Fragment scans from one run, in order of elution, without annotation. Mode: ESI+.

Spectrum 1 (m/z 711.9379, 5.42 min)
picco 133.090 int. 100 | picco 144.081 int. 74 | picco 166.094 int. 62 | picco 175.100 int. 12 | picco 177.116 int. 82 | picco 178.119 int. 11 | picco 188.107 int. 32 | picco 210.121 int. 20 | picco 221.143 int. 24 | picco 232.133 int. 13

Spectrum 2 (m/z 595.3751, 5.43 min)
picco 126.098 int. 5 | picco 166.094 int. 7 | picco 180.110 int. 4 | picco 344.186 int. 5 | picco 345.196 int. 78 | picco 346.198 int. 18 | picco 470.285 int. 100 | picco 471.288 int. 32 | picco 472.290 int. 6 | picco 595.374 int. 62

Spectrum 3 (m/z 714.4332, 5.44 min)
picco 102.072 int. 3 | picco 133.092 int. 21 | picco 144.083 int. 8 | picco 155.105 int. 3 | picco 166.097 int. 7 | picco 177.120 int. 12 | picco 188.110 int. 4 | picco 210.124 int. 3 | picco 711.427 int. 3 | picco 714.432 int. 100

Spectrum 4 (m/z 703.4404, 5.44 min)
picco 102.071 int. 10 | picco 124.086 int. 12 | picco 133.092 int. 100 | picco 144.083 int. 56 | picco 166.097 int. 53 | picco 177.120 int. 72 | picco 188.110 int. 25 | picco 210.126 int. 9 | picco 221.148 int. 28 | picco 265.177 int. 11

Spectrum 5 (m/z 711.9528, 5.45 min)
picco 102.073 int. 18 | picco 124.086 int. 13 | picco 133.092 int. 100 | picco 144.083 int. 25 | picco 146.100 int. 10 | picco 155.106 int. 15 | picco 166.097 int. 19 | picco 177.119 int. 59 | picco 188.111 int. 16 | picco 221.147 int. 19

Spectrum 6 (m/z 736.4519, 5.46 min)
picco 133.093 int. 9 | picco 144.084 int. 8 | picco 166.099 int. 6 | picco 177.121 int. 6 | picco 188.113 int. 4 | picco 210.127 int. 2 | picco 733.442 int. 4 | picco 733.946 int. 3 | picco 734.447 int. 3 | picco 736.452 int. 100

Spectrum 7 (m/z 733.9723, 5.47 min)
picco 102.072 int. 8 | picco 133.093 int. 100 | picco 144.084 int. 55 | picco 166.098 int. 53 | picco 177.121 int. 72 | picco 188.112 int. 31 | picco 210.127 int. 20 | picco 221.150 int. 28 | picco 232.141 int. 10 | picco 265.177 int. 8

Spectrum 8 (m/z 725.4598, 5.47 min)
picco 102.073 int. 11 | picco 133.093 int. 100 | picco 134.097 int. 11 | picco 144.084 int. 55 | picco 155.106 int. 11 | picco 166.098 int. 37 | picco 177.121 int. 66 | picco 188.112 int. 21 | picco 210.127 int. 10 | picco 221.148 int. 30

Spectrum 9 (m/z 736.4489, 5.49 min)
picco 102.072 int. 5 | picco 124.087 int. 4 | picco 133.092 int. 39 | picco 144.083 int. 10 | picco 155.105 int. 7 | picco 166.098 int. 7 | picco 177.119 int. 20 | picco 188.111 int. 5 | picco 221.146 int. 6 | picco 736.445 int. 100

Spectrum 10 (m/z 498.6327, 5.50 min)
picco 102.072 int. 30 | picco 124.086 int. 32 | picco 133.092 int. 100 | picco 144.083 int. 28 | picco 146.100 int. 21 | picco 177.120 int. 65 | picco 221.147 int. 19 | picco 437.253 int. 16 | picco 481.281 int. 15 | picco 496.956 int. 13

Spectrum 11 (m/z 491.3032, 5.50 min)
picco 102.073 int. 61 | picco 111.078 int. 8 | picco 124.086 int. 30 | picco 131.076 int. 6 | picco 133.092 int. 100 | picco 134.095 int. 8 | picco 144.083 int. 6 | picco 146.100 int. 17 | picco 155.105 int. 12 | picco 177.119 int. 44

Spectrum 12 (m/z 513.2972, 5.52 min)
picco 102.071 int. 13 | picco 124.085 int. 11 | picco 133.091 int. 55 | picco 138.037 int. 11 | picco 144.081 int. 26 | picco 166.095 int. 16 | picco 177.117 int. 43 | picco 511.290 int. 52 | picco 511.625 int. 45 | picco 513.296 int. 100

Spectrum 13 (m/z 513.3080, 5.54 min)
picco 102.071 int. 34 | picco 124.083 int. 29 | picco 133.089 int. 100 | picco 144.080 int. 30 | picco 146.097 int. 17 | picco 166.093 int. 15 | picco 177.115 int. 61 | picco 221.142 int. 13 | picco 437.243 int. 12 | picco 511.286 int. 14

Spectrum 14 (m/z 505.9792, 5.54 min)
picco 102.070 int. 48 | picco 124.083 int. 29 | picco 133.089 int. 100 | picco 134.092 int. 6 | picco 144.079 int. 7 | picco 146.096 int. 13 | picco 155.101 int. 12 | picco 177.115 int. 48 | picco 178.118 int. 6 | picco 221.142 int. 7

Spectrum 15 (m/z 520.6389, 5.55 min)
picco 102.070 int. 18 | picco 133.089 int. 100 | picco 144.079 int. 60 | picco 152.062 int. 17 | picco 166.093 int. 35 | picco 174.075 int. 17 | picco 177.115 int. 90 | picco 188.106 int. 21 | picco 196.088 int. 19 | picco 221.141 int. 20

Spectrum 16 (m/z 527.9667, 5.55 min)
picco 133.089 int. 28 | picco 144.080 int. 20 | picco 166.093 int. 13 | picco 177.115 int. 22 | picco 188.106 int. 6 | picco 221.142 int. 7 | picco 233.073 int. 7 | picco 525.961 int. 36 | picco 526.294 int. 41 | picco 527.967 int. 100

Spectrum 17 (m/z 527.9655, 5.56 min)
picco 102.069 int. 24 | picco 124.082 int. 20 | picco 133.087 int. 96 | picco 144.078 int. 50 | picco 166.091 int. 20 | picco 177.114 int. 66 | picco 221.139 int. 19 | picco 525.954 int. 44 | picco 526.290 int. 51 | picco 527.960 int. 100

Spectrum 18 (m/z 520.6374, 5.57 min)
picco 102.069 int. 38 | picco 124.082 int. 21 | picco 133.087 int. 100 | picco 144.078 int. 20 | picco 146.095 int. 16 | picco 155.101 int. 12 | picco 166.092 int. 13 | picco 174.074 int. 7 | picco 177.114 int. 57 | picco 221.139 int. 12

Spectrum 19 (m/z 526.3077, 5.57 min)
picco 102.069 int. 29 | picco 124.082 int. 30 | picco 133.088 int. 100 | picco 144.078 int. 35 | picco 146.094 int. 20 | picco 155.100 int. 17 | picco 166.091 int. 21 | picco 177.113 int. 74 | picco 221.140 int. 15 | picco 393.212 int. 15

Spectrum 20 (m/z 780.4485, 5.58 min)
picco 102.069 int. 13 | picco 124.082 int. 14 | picco 133.087 int. 75 | picco 144.078 int. 13 | picco 146.095 int. 9 | picco 155.100 int. 11 | picco 166.092 int. 13 | picco 177.113 int. 43 | picco 221.139 int. 15 | picco 780.446 int. 100

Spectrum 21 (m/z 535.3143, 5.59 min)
picco 102.070 int. 18 | picco 124.083 int. 17 | picco 133.088 int. 100 | picco 144.079 int. 61 | picco 166.092 int. 27 | picco 174.075 int. 14 | picco 177.115 int. 66 | picco 188.106 int. 19 | picco 196.087 int. 17 | picco 221.142 int. 17

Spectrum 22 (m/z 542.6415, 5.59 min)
picco 133.089 int. 37 | picco 144.080 int. 28 | picco 166.092 int. 14 | picco 177.115 int. 27 | picco 188.106 int. 8 | picco 221.143 int. 8 | picco 233.072 int. 7 | picco 540.635 int. 37 | picco 540.970 int. 37 | picco 542.641 int. 100

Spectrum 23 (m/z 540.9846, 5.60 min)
picco 102.070 int. 19 | picco 124.083 int. 20 | picco 133.088 int. 100 | picco 138.034 int. 15 | picco 144.079 int. 61 | picco 166.093 int. 31 | picco 177.115 int. 82 | picco 188.107 int. 22 | picco 221.142 int. 20 | picco 233.072 int. 13

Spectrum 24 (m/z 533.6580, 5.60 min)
picco 102.070 int. 34 | picco 124.083 int. 21 | picco 133.088 int. 100 | picco 144.079 int. 33 | picco 146.096 int. 16 | picco 155.101 int. 12 | picco 166.092 int. 17 | picco 177.115 int. 57 | picco 188.105 int. 13 | picco 221.142 int. 12

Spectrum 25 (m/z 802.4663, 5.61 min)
picco 124.083 int. 8 | picco 133.088 int. 39 | picco 144.080 int. 17 | picco 155.102 int. 7 | picco 166.093 int. 14 | picco 177.114 int. 25 | picco 188.106 int. 8 | picco 221.140 int. 8 | picco 799.458 int. 5 | picco 802.466 int. 100

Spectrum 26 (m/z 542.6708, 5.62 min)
picco 102.073 int. 29 | picco 124.086 int. 27 | picco 133.092 int. 100 | picco 144.083 int. 34 | picco 146.100 int. 22 | picco 166.096 int. 16 | picco 177.119 int. 62 | picco 221.147 int. 16 | picco 437.251 int. 12 | picco 540.982 int. 15

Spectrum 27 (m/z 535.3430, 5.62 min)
picco 102.072 int. 48 | picco 124.086 int. 29 | picco 131.075 int. 7 | picco 133.092 int. 100 | picco 134.096 int. 7 | picco 144.083 int. 9 | picco 146.100 int. 16 | picco 155.105 int. 14 | picco 177.119 int. 44 | picco 221.146 int. 8

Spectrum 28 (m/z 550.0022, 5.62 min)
picco 102.072 int. 17 | picco 124.086 int. 15 | picco 133.092 int. 100 | picco 134.095 int. 11 | picco 144.083 int. 62 | picco 166.096 int. 44 | picco 174.079 int. 16 | picco 177.119 int. 70 | picco 188.110 int. 20 | picco 221.147 int. 20

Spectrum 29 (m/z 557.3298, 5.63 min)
picco 102.072 int. 4 | picco 133.092 int. 28 | picco 144.082 int. 22 | picco 166.096 int. 13 | picco 177.119 int. 23 | picco 188.110 int. 7 | picco 221.146 int. 8 | picco 555.323 int. 32 | picco 555.659 int. 33 | picco 557.330 int. 100

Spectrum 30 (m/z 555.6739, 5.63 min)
picco 102.072 int. 17 | picco 124.086 int. 19 | picco 133.092 int. 100 | picco 138.038 int. 21 | picco 144.083 int. 78 | picco 146.099 int. 17 | picco 166.097 int. 56 | picco 177.118 int. 86 | picco 188.110 int. 23 | picco 221.146 int. 32

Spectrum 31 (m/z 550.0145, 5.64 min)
picco 102.073 int. 34 | picco 124.087 int. 29 | picco 133.093 int. 100 | picco 144.084 int. 26 | picco 146.101 int. 15 | picco 155.106 int. 15 | picco 166.098 int. 14 | picco 177.120 int. 57 | picco 188.112 int. 8 | picco 221.149 int. 12

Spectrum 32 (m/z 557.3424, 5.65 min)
picco 102.074 int. 29 | picco 124.087 int. 30 | picco 133.093 int. 100 | picco 144.084 int. 40 | picco 146.101 int. 21 | picco 166.098 int. 25 | picco 177.121 int. 70 | picco 221.147 int. 23 | picco 555.328 int. 24 | picco 555.662 int. 28

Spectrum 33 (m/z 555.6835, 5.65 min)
picco 102.073 int. 23 | picco 124.087 int. 23 | picco 133.093 int. 100 | picco 144.084 int. 34 | picco 146.101 int. 19 | picco 155.106 int. 11 | picco 166.098 int. 18 | picco 177.121 int. 61 | picco 188.112 int. 9 | picco 221.148 int. 14

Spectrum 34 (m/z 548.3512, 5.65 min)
picco 102.073 int. 45 | picco 124.087 int. 28 | picco 133.093 int. 100 | picco 134.097 int. 6 | picco 144.083 int. 12 | picco 146.101 int. 14 | picco 155.106 int. 16 | picco 166.098 int. 5 | picco 177.121 int. 42 | picco 221.148 int. 7

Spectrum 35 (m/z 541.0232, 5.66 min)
picco 102.074 int. 37 | picco 124.087 int. 35 | picco 133.093 int. 100 | picco 144.084 int. 25 | picco 146.101 int. 24 | picco 166.097 int. 19 | picco 177.120 int. 74 | picco 221.148 int. 14 | picco 393.228 int. 14 | picco 481.285 int. 12

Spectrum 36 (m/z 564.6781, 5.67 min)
picco 102.072 int. 23 | picco 124.086 int. 16 | picco 133.091 int. 100 | picco 144.083 int. 48 | picco 146.099 int. 12 | picco 155.104 int. 15 | picco 166.096 int. 36 | picco 177.119 int. 72 | picco 188.110 int. 20 | picco 221.145 int. 21

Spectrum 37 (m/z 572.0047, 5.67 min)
picco 102.072 int. 10 | picco 124.086 int. 10 | picco 133.091 int. 49 | picco 144.082 int. 41 | picco 166.096 int. 18 | picco 177.118 int. 42 | picco 221.146 int. 12 | picco 569.997 int. 34 | picco 570.330 int. 28 | picco 572.003 int. 100

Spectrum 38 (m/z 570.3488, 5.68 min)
picco 102.072 int. 24 | picco 124.085 int. 18 | picco 133.091 int. 100 | picco 144.082 int. 42 | picco 146.099 int. 16 | picco 155.104 int. 11 | picco 166.095 int. 27 | picco 177.118 int. 71 | picco 188.109 int. 17 | picco 221.145 int. 20

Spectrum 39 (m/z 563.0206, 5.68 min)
picco 102.072 int. 44 | picco 124.085 int. 27 | picco 133.091 int. 100 | picco 144.082 int. 15 | picco 146.099 int. 18 | picco 155.104 int. 14 | picco 166.096 int. 16 | picco 177.118 int. 50 | picco 188.109 int. 6 | picco 221.145 int. 12

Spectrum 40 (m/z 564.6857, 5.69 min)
picco 102.071 int. 47 | picco 124.084 int. 33 | picco 131.073 int. 7 | picco 133.089 int. 100 | picco 134.092 int. 6 | picco 144.080 int. 13 | picco 146.097 int. 17 | picco 155.102 int. 13 | picco 177.116 int. 45 | picco 221.142 int. 7

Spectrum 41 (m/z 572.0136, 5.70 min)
picco 102.071 int. 39 | picco 124.084 int. 40 | picco 133.089 int. 100 | picco 144.080 int. 48 | picco 146.097 int. 21 | picco 155.102 int. 12 | picco 166.092 int. 20 | picco 177.116 int. 72 | picco 221.142 int. 22 | picco 569.989 int. 14

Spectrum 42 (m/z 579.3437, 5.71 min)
picco 102.070 int. 32 | picco 124.083 int. 21 | picco 133.089 int. 100 | picco 144.080 int. 35 | picco 146.097 int. 13 | picco 155.102 int. 11 | picco 166.093 int. 32 | picco 177.116 int. 74 | picco 188.107 int. 13 | picco 221.142 int. 18

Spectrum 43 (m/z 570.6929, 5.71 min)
picco 102.071 int. 23 | picco 124.084 int. 24 | picco 133.089 int. 100 | picco 144.080 int. 30 | picco 146.096 int. 21 | picco 166.094 int. 22 | picco 177.116 int. 60 | picco 188.106 int. 12 | picco 221.142 int. 16 | picco 437.243 int. 10

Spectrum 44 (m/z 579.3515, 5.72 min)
picco 102.069 int. 43 | picco 111.074 int. 6 | picco 124.082 int. 33 | picco 133.087 int. 100 | picco 144.078 int. 15 | picco 146.095 int. 19 | picco 155.100 int. 13 | picco 166.091 int. 11 | picco 177.113 int. 50 | picco 221.140 int. 9

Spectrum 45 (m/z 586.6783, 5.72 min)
picco 102.069 int. 27 | picco 124.082 int. 23 | picco 133.087 int. 100 | picco 144.078 int. 40 | picco 146.095 int. 21 | picco 166.090 int. 21 | picco 177.113 int. 73 | picco 221.140 int. 20 | picco 584.656 int. 15 | picco 584.989 int. 11

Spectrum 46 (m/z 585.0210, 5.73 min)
picco 102.069 int. 26 | picco 124.082 int. 24 | picco 133.087 int. 100 | picco 144.078 int. 31 | picco 146.094 int. 16 | picco 155.100 int. 13 | picco 166.091 int. 19 | picco 177.113 int. 54 | picco 188.103 int. 10 | picco 221.139 int. 14

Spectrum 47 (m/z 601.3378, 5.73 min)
picco 133.087 int. 25 | picco 144.078 int. 25 | picco 166.091 int. 15 | picco 177.113 int. 24 | picco 188.105 int. 11 | picco 210.116 int. 5 | picco 221.138 int. 7 | picco 599.332 int. 17 | picco 599.668 int. 22 | picco 601.338 int. 100

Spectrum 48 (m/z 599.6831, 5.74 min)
picco 102.069 int. 17 | picco 124.083 int. 14 | picco 133.087 int. 100 | picco 144.078 int. 57 | picco 146.095 int. 13 | picco 166.091 int. 57 | picco 177.113 int. 70 | picco 188.104 int. 29 | picco 210.117 int. 15 | picco 221.139 int. 28

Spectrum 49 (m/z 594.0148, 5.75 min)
picco 102.068 int. 33 | picco 124.080 int. 31 | picco 133.085 int. 100 | picco 144.076 int. 17 | picco 146.092 int. 13 | picco 155.098 int. 13 | picco 166.089 int. 12 | picco 177.111 int. 47 | picco 188.101 int. 7 | picco 221.136 int. 10

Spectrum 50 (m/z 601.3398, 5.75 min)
picco 102.068 int. 24 | picco 124.080 int. 20 | picco 133.085 int. 100 | picco 144.076 int. 41 | picco 146.093 int. 19 | picco 166.088 int. 25 | picco 177.111 int. 61 | picco 221.136 int. 18 | picco 599.322 int. 16 | picco 599.658 int. 18

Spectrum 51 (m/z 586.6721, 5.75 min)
picco 102.068 int. 30 | picco 124.080 int. 33 | picco 133.085 int. 100 | picco 144.076 int. 33 | picco 146.093 int. 20 | picco 155.098 int. 14 | picco 166.088 int. 24 | picco 177.111 int. 69 | picco 221.137 int. 15 | picco 584.983 int. 13

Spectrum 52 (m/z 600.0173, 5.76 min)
picco 102.068 int. 27 | picco 124.080 int. 31 | picco 133.085 int. 100 | picco 144.076 int. 46 | picco 146.093 int. 15 | picco 155.098 int. 12 | picco 166.088 int. 28 | picco 177.111 int. 78 | picco 188.102 int. 13 | picco 221.136 int. 20

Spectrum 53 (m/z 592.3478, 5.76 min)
picco 102.067 int. 46 | picco 124.080 int. 34 | picco 131.069 int. 7 | picco 133.085 int. 100 | picco 144.076 int. 12 | picco 146.093 int. 18 | picco 155.098 int. 13 | picco 166.088 int. 8 | picco 177.111 int. 50 | picco 221.136 int. 7

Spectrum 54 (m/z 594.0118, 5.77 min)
picco 102.067 int. 41 | picco 124.078 int. 29 | picco 133.083 int. 100 | picco 134.087 int. 6 | picco 144.073 int. 12 | picco 146.090 int. 14 | picco 155.096 int. 20 | picco 166.086 int. 7 | picco 175.090 int. 7 | picco 177.108 int. 45

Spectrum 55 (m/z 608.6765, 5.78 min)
picco 102.066 int. 45 | picco 124.078 int. 27 | picco 133.083 int. 100 | picco 144.074 int. 25 | picco 146.090 int. 20 | picco 155.095 int. 17 | picco 166.086 int. 20 | picco 177.108 int. 66 | picco 188.099 int. 12 | picco 221.133 int. 14

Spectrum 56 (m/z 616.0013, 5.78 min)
picco 102.066 int. 33 | picco 124.078 int. 23 | picco 133.083 int. 100 | picco 144.074 int. 42 | picco 146.090 int. 19 | picco 166.086 int. 29 | picco 177.108 int. 69 | picco 221.132 int. 22 | picco 614.325 int. 18 | picco 615.994 int. 79

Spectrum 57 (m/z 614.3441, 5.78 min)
picco 102.066 int. 41 | picco 124.078 int. 30 | picco 133.083 int. 100 | picco 144.074 int. 56 | picco 146.091 int. 21 | picco 155.095 int. 18 | picco 166.087 int. 37 | picco 177.108 int. 78 | picco 188.099 int. 18 | picco 221.133 int. 28

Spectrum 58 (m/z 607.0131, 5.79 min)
picco 102.066 int. 36 | picco 124.079 int. 29 | picco 133.083 int. 100 | picco 144.074 int. 16 | picco 146.091 int. 24 | picco 155.096 int. 20 | picco 166.086 int. 11 | picco 177.108 int. 55 | picco 188.098 int. 7 | picco 221.133 int. 9

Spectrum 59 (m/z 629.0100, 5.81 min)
picco 102.065 int. 32 | picco 124.077 int. 20 | picco 133.082 int. 100 | picco 144.072 int. 72 | picco 146.089 int. 14 | picco 166.084 int. 40 | picco 177.105 int. 82 | picco 188.096 int. 20 | picco 210.108 int. 15 | picco 221.130 int. 25

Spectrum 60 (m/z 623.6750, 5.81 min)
picco 102.065 int. 36 | picco 124.077 int. 29 | picco 133.082 int. 100 | picco 144.072 int. 19 | picco 146.088 int. 20 | picco 155.094 int. 24 | picco 166.084 int. 15 | picco 177.106 int. 52 | picco 188.096 int. 9 | picco 622.006 int. 26

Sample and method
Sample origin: Homo sapiens
Instrument: maXis
Study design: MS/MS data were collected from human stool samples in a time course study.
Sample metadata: method: maXis instrument, MS/MS; material: stool
Project: Human Stool Study from Human Stool
